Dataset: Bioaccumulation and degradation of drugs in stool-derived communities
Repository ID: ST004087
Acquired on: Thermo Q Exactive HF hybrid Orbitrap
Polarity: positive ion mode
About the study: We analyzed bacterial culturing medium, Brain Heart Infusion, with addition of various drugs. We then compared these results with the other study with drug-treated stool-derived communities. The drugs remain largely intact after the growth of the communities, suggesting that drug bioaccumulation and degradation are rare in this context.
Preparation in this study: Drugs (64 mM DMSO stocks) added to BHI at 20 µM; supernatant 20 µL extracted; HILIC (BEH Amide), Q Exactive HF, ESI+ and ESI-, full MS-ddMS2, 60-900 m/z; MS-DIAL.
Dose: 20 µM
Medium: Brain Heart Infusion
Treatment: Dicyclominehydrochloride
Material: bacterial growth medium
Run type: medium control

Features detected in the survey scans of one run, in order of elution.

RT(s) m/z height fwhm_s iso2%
20 144.9822 1.9e8 1 44
20 214.0897 1.0e8 2 4
20 141.9587 9.2e7 2 3
20 113.9639 2.8e7 2 2
20 103.9559 1.5e7 1 -
20 114.0916 1.5e7 1 -
20 97.9691 1.4e7 2 -
20 105.9541 6.5e6 1 -
20 139.9634 5.5e6 2 7
20 123.9645 5.2e6 1 -
21 287.8890 2.7e7 2 8
21 159.9693 2.0e7 2 5
21 305.8995 1.2e7 2 11
21 182.9852 1.1e8 7 14
21 328.9156 2.1e7 3 12
21 180.9899 6.6e6 7 -
21 186.9810 6.5e6 6 14
21 196.1697 2.0e7 118 -
21 138.9954 1.1e7 7 25
21 163.1330 7.7e6 13 -
21 139.9880 6.2e6 5 37
22 589.3973 1.2e7 2 -
23 385.2457 4.7e7 2 9
23 569.4062 9.4e6 2 -
23 351.2354 5.7e6 2 -
24 459.2407 5.4e6 2 9
24 431.2093 5.4e6 2 -
25 432.2384 2.9e7 2 -
25 137.1075 2.0e7 2 -
25 415.2118 1.3e7 2 -
25 362.2904 1.0e7 2 -
25 390.3217 9.6e6 2 -
25 199.1127 7.7e6 2 -
25 327.2531 6.6e6 2 -
25 149.1173 5.0e6 2 -
25 109.0763 8.4e7 2 -
25 141.9587 2.6e7 4 -
25 123.0919 1.9e7 2 -
25 121.0683 1.4e7 1 6
25 461.2946 9.8e6 2 -
26 310.2740 1.8e9 2 2
26 211.1442 7.6e7 2 -
26 110.0203 2.6e7 2 -
26 77.5675 2.2e7 2 -
26 328.9155 2.0e7 2 11
26 98.5124 1.8e7 2 -
26 77.5690 1.5e7 2 -
26 352.0956 1.4e7 2 -
26 132.1021 1.4e7 6 -
26 287.8889 9.5e6 3 11
26 102.1281 8.9e6 4 -
26 84.0812 7.3e6 2 -
26 105.0371 6.6e6 1 -
26 305.8997 6.5e6 2 -
26 265.0973 6.4e6 2 -
26 308.2586 6.1e6 2 -
26 111.0919 6.1e6 2 -
26 154.9903 5.1e6 7 -
26 345.0536 9.1e6 3 -
26 60.0450 6.5e6 4 -
26 167.1180 5.4e6 3 -
27 245.1286 6.2e7 2 1
27 197.1286 3.8e7 7 -
27 144.0478 6.8e6 5 -
27 229.1007 3.6e7 2 4
27 105.0372 1.1e7 2 6
27 152.0707 8.1e6 7 -
27 156.1020 7.8e6 6 -
27 284.1395 5.7e6 2 -
27 329.0255 5.0e6 3 -
27 165.1023 1.2e7 3 -
27 114.0916 5.1e6 2 -
28 153.1023 1.2e7 6 -
28 142.0864 1.2e7 7 -
28 74.0969 9.3e6 3 -
28 118.0865 7.1e6 8 -
28 338.0799 6.7e6 6 -
28 139.0867 2.9e7 2 -
30 74.0969 6.4e6 11 -
30 241.1548 1.1e7 3 -
31 202.1439 6.3e6 3 -
32 139.0867 3.2e7 4 -
32 93.0373 1.3e7 3 -
32 195.1130 1.2e7 4 -
32 110.0203 1.0e7 6 -
32 227.1392 8.2e6 4 -
32 114.0553 7.0e6 2 -
32 181.0972 5.4e6 4 -
32 86.0605 2.2e7 2 -
32 430.2011 1.3e7 2 4
33 100.0760 1.0e8 3 -
33 118.0865 7.8e6 16 -
33 114.0552 7.7e6 2 -
33 384.2131 5.3e6 3 -
33 361.0483 5.3e6 2 -
33 219.9727 4.7e7 3 4
33 178.9460 1.8e7 3 -
33 261.1235 1.2e7 2 -
34 79.0216 2.0e9 1 -
34 61.0112 8.9e6 1 -
34 287.1966 5.4e6 3 -
34 252.1231 5.3e6 3 -
35 80.0250 1.3e8 2 -
35 256.9600 7.0e7 6 7
35 110.0603 3.2e7 9 -
35 120.0480 1.1e7 9 -
35 254.9647 5.1e6 6 -
36 79.0216 5.4e9 3 6
36 80.0211 4.9e7 4 -
36 144.9879 2.5e7 4 -
36 61.0112 2.3e7 7 -
36 157.0353 8.6e8 5 9
36 63.9983 2.9e7 7 -
36 158.0347 1.3e7 5 -
36 101.0035 5.3e6 5 -
37 81.0175 3.3e8 2 -
38 79.0217 5.3e9 3 -
38 80.0212 4.6e7 2 -
38 123.0555 6.4e7 4 -
39 79.0217 4.3e9 1 -
39 273.9502 5.2e6 4 -
40 79.0216 3.4e9 2 5
41 261.1235 1.9e7 3 -
41 199.1078 7.0e6 4 -
41 167.0816 5.5e6 3 -
41 218.1387 5.1e6 5 -
42 126.0551 8.5e6 4 -
42 169.0972 6.0e6 5 -
42 183.1129 5.3e6 7 -
42 79.0216 2.1e9 2 -
43 310.2740 9.7e8 6 2
43 86.0604 2.7e7 3 -
43 146.0812 1.9e7 3 -
43 77.5675 1.1e7 6 -
43 77.5690 7.1e6 6 -
43 155.0815 5.9e6 4 -
44 80.0250 2.7e7 3 -
45 193.1700 7.2e6 6 -
45 79.0217 4.6e8 2 -
46 98.0604 7.2e6 4 -
46 182.1288 6.1e6 8 -
47 182.9852 2.7e7 15 -
47 179.1543 1.4e7 6 -
47 314.2075 1.1e7 6 2
47 140.0707 9.4e6 7 -
47 141.9587 7.9e6 15 6
47 74.0969 5.8e6 22 -
48 213.1387 6.6e6 6 -
48 124.0871 5.4e6 8 -
48 185.0970 5.1e6 4 -
49 165.1388 2.6e7 6 -
50 151.1231 1.9e7 2 -
50 102.1281 9.6e6 10 -
50 191.1543 8.9e6 5 -
50 293.1133 7.3e6 4 -
50 185.0922 7.5e6 5 -
51 199.1230 1.2e7 6 -
51 151.1230 3.0e7 2 -
51 250.1164 8.5e6 4 -
51 157.0973 6.1e6 5 -
52 124.0871 6.8e6 5 -
52 298.0970 8.5e7 6 4
53 228.1344 6.1e7 6 1
53 211.1078 1.2e7 6 -
53 151.1230 3.5e7 2 1
53 213.1235 6.3e6 10 -
55 243.1342 1.1e7 5 -
55 185.1074 1.2e7 6 -
55 262.1188 6.2e6 6 -
55 61.0402 5.0e6 3 -
56 124.0871 7.4e6 6 -
56 186.0762 6.6e6 7 -
57 220.1181 6.3e7 4 -
57 183.0917 6.9e6 4 -
57 242.1001 7.1e6 4 -
58 86.0969 5.7e6 11 -
59 242.1500 6.8e7 10 2
59 225.1235 1.3e7 10 -
60 199.1079 3.6e7 8 -
60 132.1021 2.2e7 13 -
60 264.1321 1.3e7 10 -
60 255.0065 5.6e6 5 -
60 175.1079 1.1e7 5 -
60 411.2605 2.1e7 9 3
60 124.0871 7.4e6 2 -
61 185.0922 1.2e7 7 -
61 330.2026 1.2e7 13 -
61 86.0969 6.9e6 9 -
62 118.0865 6.6e6 35 -
62 276.1345 7.0e6 9 -
63 79.0217 5.4e7 2 -
63 124.0395 3.6e7 5 -
63 214.1187 1.2e7 7 -
63 102.1281 1.1e7 16 -
64 427.2555 8.2e6 11 4
64 246.0909 5.1e6 7 -
64 227.1027 4.1e7 4 1
64 140.0819 8.9e6 7 -
65 209.0922 9.0e6 9 -
65 79.0217 5.7e7 5 -
